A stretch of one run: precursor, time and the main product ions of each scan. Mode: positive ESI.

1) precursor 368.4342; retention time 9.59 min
366.141;999
150.010;609
146.957;585
283.275;560
366.406;560
187.137;536
273.263;487
365.126;365

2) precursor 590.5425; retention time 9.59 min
283.263;999
255.232;533
389.327;200
284.264;166
256.234;160
227.201;140
587.412;123
310.313;113
571.530;107
123.117;103
587.532;103
390.333;93
205.161;90
588.510;87
91.053;83
355.905;83
405.312;83
175.130;80
350.346;80
572.530;80
502.278;73
203.181;67

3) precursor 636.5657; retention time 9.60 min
337.273;999
339.289;641
601.519;326
338.276;258
340.292;217
602.521;198
599.504;157
620.531;119
619.526;103
283.263;102
263.238;95
121.101;76
617.512;74
603.528;69
123.116;67
600.505;67
633.598;65
109.103;57
149.129;50
221.232;48
169.120;46
225.072;46

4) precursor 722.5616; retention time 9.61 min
283.263;999
117.093;640
115.113;550
284.270;550
714.536;539
453.359;449
173.151;427
639.504;404
720.626;404
714.048;393
125.099;370
715.050;359
641.513;348
151.083;326
174.165;303
718.174;292
452.416;281
719.494;281
339.182;269
158.128;258
272.196;258
385.812;258

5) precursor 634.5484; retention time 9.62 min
337.274;999
339.286;435
338.276;283
599.506;200
601.516;198
617.513;184
283.264;136
263.237;107
632.584;84
619.527;83
618.509;75
602.519;73
335.252;69
600.510;68
284.264;67
261.221;63
119.088;56
505.408;55
265.252;52
620.529;52
313.269;49
264.239;47

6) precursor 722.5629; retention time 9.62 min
117.091;999
284.269;989
283.263;879
173.156;820
720.633;660
714.038;530
640.502;480
714.537;459
580.378;400
115.110;350
289.237;350
231.200;330
233.174;320
641.505;320
451.342;300
95.085;280
720.533;270
227.107;250
501.890;250
621.413;250
421.268;240
706.490;240

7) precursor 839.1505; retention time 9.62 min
173.154;999
830.644;779
117.089;679
115.113;659
233.174;599
115.082;579
756.003;539
175.133;500
637.352;480
214.165;460
257.071;460
836.622;460
835.699;440
231.200;420
830.604;420
837.592;420
116.120;400
147.097;400
835.577;400
152.113;380
231.264;380
271.258;380

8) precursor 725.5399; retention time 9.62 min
723.053;999
722.549;902
723.552;744
725.531;579
173.152;264
115.112;144
714.034;144
175.134;102
639.486;86
233.171;83
714.549;79
231.197;70
310.305;67
292.116;65
722.644;65
116.084;63
281.104;63
311.210;63
721.828;63
116.117;58
255.222;58
269.717;58

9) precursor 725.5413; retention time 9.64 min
722.552;999
723.055;948
723.556;553
725.531;483
231.197;77
714.541;72
714.045;69
173.154;68
117.092;62
175.134;62
115.112;50
722.314;45
639.494;40
233.175;39
722.633;38
269.717;31
657.493;30

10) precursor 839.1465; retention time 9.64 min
839.137;999
173.157;205
283.261;166
174.156;162
231.195;130
151.085;114
308.267;107
837.563;103
835.700;99
417.364;91
831.147;91
233.175;87
407.304;87
705.619;87
835.235;87
209.124;83
217.967;83
226.021;83
293.212;83
115.073;75
251.167;75
331.251;75

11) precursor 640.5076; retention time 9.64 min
640.499;999
602.520;369
338.275;315
337.271;281
310.318;235
339.284;214
638.496;188
284.293;174
349.200;174
137.100;168
91.053;161
109.101;161
283.261;161
637.539;161
138.046;154
332.276;154
107.087;148
270.222;148
327.337;148
347.264;148
136.084;141
437.367;141

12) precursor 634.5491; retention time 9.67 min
337.275;999
617.515;285
338.278;271
599.495;264
283.262;212
618.513;168
601.523;153
631.488;130
263.236;124
339.289;124
600.503;108
227.200;105
632.495;99
632.583;96
340.288;82
133.103;79
121.100;75
284.264;70
243.210;67
255.231;63
107.085;61
109.102;61

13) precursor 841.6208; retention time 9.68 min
838.637;999
839.136;930
841.619;923
839.638;538
173.154;317
117.091;275
233.173;255
115.111;206
175.131;149
537.068;114
116.115;103
387.273;103
441.351;99
174.158;95
319.255;95
487.323;95
189.152;92
831.118;92
327.762;88
405.313;88
480.387;88
775.037;88

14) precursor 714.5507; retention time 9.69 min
714.542;999
173.153;547
231.194;356
289.235;248
233.172;245
298.743;245
269.723;197
117.091;170
712.615;170
356.781;165
347.278;150
328.770;138
327.766;135
191.162;126
115.112;123
329.264;123
291.215;117
175.132;105
711.552;105
227.138;102
174.154;96
385.808;96

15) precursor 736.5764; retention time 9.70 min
736.566;999
733.010;325
733.523;318
734.005;219
269.247;212
734.524;159
115.111;125
173.153;125
733.446;114
254.220;98
267.243;98
131.109;95
733.633;95
151.112;91
224.130;91
122.923;87
134.090;87
599.457;87
734.144;87
735.051;87
175.131;83
311.266;83

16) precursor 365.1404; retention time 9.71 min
365.135;999
243.096;30
129.985;20
111.082;17
135.117;17

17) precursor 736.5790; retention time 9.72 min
733.518;999
733.031;376
734.021;328
734.510;301
173.155;287
117.095;226
732.657;226
734.999;178
101.098;164
291.207;164
734.776;164
347.277;157
290.244;151
569.410;151
573.411;151
611.525;151
361.239;144
729.971;144
735.055;144
268.242;137
297.243;137
379.806;137

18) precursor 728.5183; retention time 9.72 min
725.532;999
725.030;763
726.034;485
728.508;303
726.536;230
173.154;75
115.115;52
233.176;34

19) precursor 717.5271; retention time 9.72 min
714.035;999
714.537;828
173.154;492
283.264;426
715.035;401
231.194;255
327.764;224
117.092;174
115.114;168
175.132;152
715.543;146
298.743;143
356.778;143
328.265;140
330.243;140
330.743;140
272.701;131
301.217;125
243.176;121
463.362;103
233.170;96
422.344;93

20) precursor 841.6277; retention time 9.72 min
839.138;999
838.635;676
841.618;643
839.636;363
231.196;163
115.075;130
173.155;127
465.333;127
838.986;103
255.233;93
283.258;83
683.498;83
117.091;80
174.157;80
327.772;80
219.155;73
405.320;73
425.187;73
659.482;73
839.560;73
118.089;70
444.007;70

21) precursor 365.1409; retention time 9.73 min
365.136;999
165.085;29
126.102;25
295.179;23
133.081;21
141.114;21
211.170;21
362.260;21
363.214;21
105.031;20
243.103;18

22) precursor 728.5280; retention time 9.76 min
725.531;999
726.031;869
725.031;619
726.533;142
115.109;79
173.155;60
726.599;42
214.155;38

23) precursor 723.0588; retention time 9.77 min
173.154;999
723.057;920
231.195;529
115.112;397
214.155;358
269.719;319
233.174;275
714.547;274
298.741;254
243.177;223
289.238;211
272.200;204
714.042;195
327.759;169
175.132;164
405.320;162
117.091;159
270.221;159
301.218;159
272.697;130
291.216;124
174.157;123

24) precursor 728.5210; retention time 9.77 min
725.531;999
725.031;633
726.032;480
726.531;211
173.155;113
621.409;39
231.195;37
726.606;36
115.111;35
214.154;33
429.283;33
272.202;30
717.004;30

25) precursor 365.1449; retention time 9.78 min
333.284;999
158.961;768
226.952;768
263.861;768
286.275;768
322.171;768
363.165;730
179.095;692
243.101;692
214.962;615

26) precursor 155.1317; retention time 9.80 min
155.129;999
112.087;217

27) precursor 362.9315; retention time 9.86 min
163.076;999
164.081;905
158.964;609
105.036;375
226.952;328
106.038;297
200.855;297
243.101;265
361.146;250

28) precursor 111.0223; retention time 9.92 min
100.014;999
91.010;833
109.018;743
98.963;474
101.014;333
92.008;282

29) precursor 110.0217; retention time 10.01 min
99.013;999
90.007;392
100.014;321
91.008;297
97.929;274

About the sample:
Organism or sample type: Homo sapiens
Mass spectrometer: maXis
Preparation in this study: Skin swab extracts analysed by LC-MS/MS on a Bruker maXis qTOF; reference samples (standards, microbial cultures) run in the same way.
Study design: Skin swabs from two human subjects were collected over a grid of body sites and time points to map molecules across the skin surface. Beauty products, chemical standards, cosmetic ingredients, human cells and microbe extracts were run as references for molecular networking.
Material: skin swab
Data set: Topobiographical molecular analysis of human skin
